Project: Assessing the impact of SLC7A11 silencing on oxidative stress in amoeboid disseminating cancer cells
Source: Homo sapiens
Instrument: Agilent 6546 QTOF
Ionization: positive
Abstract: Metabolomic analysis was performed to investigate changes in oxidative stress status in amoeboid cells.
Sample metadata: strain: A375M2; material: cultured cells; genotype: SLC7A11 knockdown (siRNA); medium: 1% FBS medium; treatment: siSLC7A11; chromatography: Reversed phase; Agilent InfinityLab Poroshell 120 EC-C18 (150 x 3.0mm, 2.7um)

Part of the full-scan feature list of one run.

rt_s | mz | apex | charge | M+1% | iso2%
10 | 532.437 | 1.4e5 | 1 | 36 | 9
10 | 515.410 | 5.8e4 | 1 | 33 | -
10 | 576.462 | 4.1e4 | 1 | 35 | -
10 | 604.493 | 2.6e4 | - | - | -
10 | 591.457 | 2.1e4 | - | - | -
10 | 560.468 | 2.0e4 | - | - | -
11 | 118.086 | 3.7e4 | - | - | -
11 | 574.458 | 2.6e4 | 1 | 34 | -
12 | 553.366 | 2.8e5 | - | - | -
12 | 282.903 | 2.1e4 | - | - | -
13 | 198.939 | 7.5e4 | 1 | 19 | 18
13 | 140.916 | 4.5e4 | - | - | -
13 | 344.874 | 3.4e4 | - | - | -
13 | 339.371 | 3.4e4 | 1 | 25 | -
14 | 143.996 | 3.5e4 | - | - | -
14 | 110.008 | 3.5e4 | 1 | 13 | 17
14 | 128.018 | 2.2e4 | - | - | -
15 | 136.930 | 2.8e4 | - | - | -
15 | 186.006 | 2.1e4 | - | - | -
15 | 140.001 | 2.0e4 | - | - | -
19 | 126.127 | 2.9e4 | 1 | 12 | -
20 | 298.869 | 4.3e4 | - | - | -
20 | 126.936 | 3.2e4 | - | - | -
22 | 102.925 | 5.0e4 | - | - | -
22 | 117.930 | 2.9e4 | - | - | -
24 | 236.899 | 4.1e4 | - | - | -
26 | 214.917 | 2.4e5 | - | - | -
26 | 118.920 | 1.1e5 | - | - | -
27 | 428.826 | 4.5e4 | - | - | -
27 | 124.086 | 3.9e4 | 1 | 10 | -
28 | 196.906 | 1.7e5 | 1 | 2 | -
36 | 531.405 | 2.6e4 | 1 | 45 | 12
36 | 126.054 | 2.5e4 | 1 | 10 | -
39 | 550.872 | 3.4e4 | 1 | 9 | -
40 | 176.970 | 3.9e5 | 1 | 2 | 2
42 | 552.854 | 4.9e4 | 1 | 6 | 6
42 | 376.892 | 4.4e4 | - | - | -
42 | 742.806 | 3.1e4 | - | - | -
43 | 158.960 | 3.6e5 | - | - | -
43 | 352.933 | 6.3e4 | - | - | -
43 | 140.949 | 5.2e4 | - | - | -
45 | 198.952 | 1.4e5 | - | - | -
47 | 374.909 | 4.9e4 | - | - | -
50 | 566.843 | 1.0e5 | - | - | -
54 | 922.004 | 3.1e4 | - | - | -
54 | 158.968 | 2.9e4 | - | - | -
55 | 764.785 | 2.1e4 | - | - | -
56 | 390.880 | 1.7e5 | - | - | -
59 | 374.904 | 5.6e4 | - | - | -
62 | 372.869 | 2.6e4 | - | - | -
69 | 588.823 | 2.8e4 | - | - | -
76 | 121.050 | 3.9e4 | - | - | -
96 | 220.934 | 3.2e4 | - | - | -
98 | 412.860 | 4.0e4 | - | - | -
119 | 218.939 | 2.2e4 | - | - | -
141 | 116.941 | 3.8e4 | - | - | -
150 | 428.827 | 3.9e4 | 1 | 8 | -
152 | 236.899 | 4.4e4 | - | - | -
161 | 146.164 | 6.0e4 | 1 | 11 | -
166 | 239.966 | 6.3e4 | 1 | 17 | -
166 | 199.940 | 2.5e4 | - | - | -
167 | 100.963 | 2.9e4 | - | - | -
167 | 396.872 | 2.3e4 | 1 | 33 | -
167 | 209.925 | 2.1e4 | - | - | -
168 | 266.914 | 6.7e4 | 1 | 29 | 31
168 | 182.961 | 6.7e4 | - | - | -
168 | 102.942 | 4.4e4 | 1 | 16 | 20
168 | 108.961 | 2.2e4 | - | - | -
169 | 198.940 | 1.4e5 | - | - | -
169 | 110.008 | 8.3e4 | 1 | 16 | 16
169 | 110.958 | 5.4e4 | - | - | -
169 | 200.937 | 2.3e4 | - | - | -
169 | 183.962 | 2.1e4 | - | - | -
170 | 180.929 | 9.9e4 | - | - | -
172 | 282.892 | 3.0e4 | 1 | 21 | 19
176 | 129.138 | 2.4e5 | 1 | 7 | -
176 | 112.111 | 1.6e5 | 1 | 8 | -
176 | 203.222 | 9.7e4 | 1 | 12 | -
177 | 264.898 | 3.1e4 | - | - | -
179 | 226.950 | 1.5e5 | 1 | 5 | 2
179 | 838.834 | 4.2e4 | 1 | 17 | 7
179 | 702.859 | 4.1e4 | 1 | 16 | 6
179 | 286.879 | 4.1e4 | - | - | -
179 | 490.841 | 3.8e4 | - | - | -
179 | 362.924 | 3.8e4 | 1 | 7 | -
179 | 498.898 | 3.3e4 | 1 | 10 | -
179 | 354.866 | 3.1e4 | - | - | -
179 | 634.873 | 3.1e4 | 1 | 12 | -
179 | 422.854 | 3.0e4 | - | - | -
179 | 906.821 | 3.0e4 | - | - | -
179 | 694.802 | 2.8e4 | 1 | 10 | -
179 | 762.789 | 2.5e4 | - | - | -
179 | 626.814 | 2.3e4 | - | - | -
179 | 558.828 | 2.1e4 | - | - | -
180 | 430.912 | 5.4e4 | - | - | -
180 | 770.847 | 4.4e4 | 1 | 12 | -
180 | 566.886 | 3.6e4 | - | - | -
180 | 158.963 | 3.2e4 | - | - | -
180 | 242.924 | 3.2e4 | - | - | -
180 | 830.776 | 2.6e4 | 1 | 10 | 10
